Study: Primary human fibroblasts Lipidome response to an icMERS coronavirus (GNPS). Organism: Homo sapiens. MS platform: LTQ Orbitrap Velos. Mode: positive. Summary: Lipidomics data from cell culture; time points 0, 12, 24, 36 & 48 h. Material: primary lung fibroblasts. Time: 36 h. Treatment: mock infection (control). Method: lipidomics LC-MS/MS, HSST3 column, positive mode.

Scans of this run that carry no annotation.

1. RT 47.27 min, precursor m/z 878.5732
m/z | int
861.7749 | 18
860.7334 | 68
846.7997 | 25
845.1162 | 12
843.8848 | 13
820.6699 | 35
819.6327 | 14
818.7687 | 16
793.6951 | 32
792.7621 | 12
791.7101 | 100
736.4218 | 16
728.6729 | 26
726.3025 | 12
679.5458 | 16
623.7412 | 27
622.7513 | 13
612.6469 | 34
541.7369 | 12
399.7671 | 12
309.3676 | 14
287.0923 | 18

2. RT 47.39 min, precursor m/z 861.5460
m/z | int
844.6837 | 59
843.6351 | 86
829.6715 | 12
803.8081 | 11
802.7982 | 24
801.7317 | 30
787.5415 | 8
776.5487 | 100
774.6229 | 15
769.8208 | 16
747.6615 | 10
744.6014 | 10
735.0084 | 10
723.7606 | 13
711.8102 | 20
676.7090 | 70
675.6093 | 10
601.6040 | 95
523.4213 | 12
521.4067 | 10
475.3859 | 10
345.3069 | 13

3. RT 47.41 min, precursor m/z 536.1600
m/z | int
503.1064 | 13
415.0361 | 56
359.0282 | 16
344.9763 | 11
341.0175 | 10
299.0615 | 100
281.0509 | 58
239.0945 | 7
223.0632 | 10
221.0839 | 10
167.0553 | 12
149.0447 | 38

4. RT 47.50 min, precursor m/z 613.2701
m/z | int
596.2386 | 100
340.1141 | 20
327.3520 | 5
239.2402 | 33

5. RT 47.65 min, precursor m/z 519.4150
m/z | int
510.8755 | 4
502.8087 | 16
501.5437 | 100
500.6834 | 12
487.5157 | 6
483.4715 | 11
477.5051 | 8
476.5757 | 5
463.4413 | 17
461.4933 | 8
459.4723 | 7
407.4065 | 5
193.1454 | 5

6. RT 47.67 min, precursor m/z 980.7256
m/z | int
963.7927 | 21
309.3406 | 7
283.2883 | 100
255.2540 | 51
227.2083 | 43

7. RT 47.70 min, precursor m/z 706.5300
m/z | int
186.0774 | 12
185.0767 | 25
184.0731 | 100

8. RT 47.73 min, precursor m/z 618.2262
m/z | int
618.2264 | 100
571.0184 | 2
554.9245 | 2
544.8243 | 2
520.5754 | 4
513.1328 | 2
497.7388 | 2
363.7620 | 2
358.3209 | 2
302.3506 | 2
242.8065 | 2
199.1163 | 2
163.9690 | 2
118.1118 | 2
106.9518 | 2

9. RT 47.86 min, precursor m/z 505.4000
m/z | int
497.0896 | 13
488.4927 | 8
487.5844 | 100
475.3806 | 4
469.6852 | 4
449.4156 | 5
447.4897 | 7
431.4972 | 5
417.3918 | 5
407.3922 | 8
239.2522 | 5
238.2100 | 11
221.1332 | 8
220.1378 | 6

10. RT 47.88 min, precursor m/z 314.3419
m/z | int
297.1463 | 5
296.3526 | 100

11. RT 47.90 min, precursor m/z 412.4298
m/z | int
395.3554 | 52
394.3856 | 100
377.4061 | 51
376.3954 | 5
367.3661 | 4
366.4001 | 20
352.3870 | 7
342.3191 | 15
338.3746 | 11
301.0804 | 10
167.1484 | 5

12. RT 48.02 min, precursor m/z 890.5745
m/z | int
874.0009 | 6
872.8198 | 20
858.6873 | 57
857.6155 | 6
854.6687 | 6
831.7563 | 10
805.6915 | 6
803.7838 | 4
624.6143 | 100
623.6295 | 24
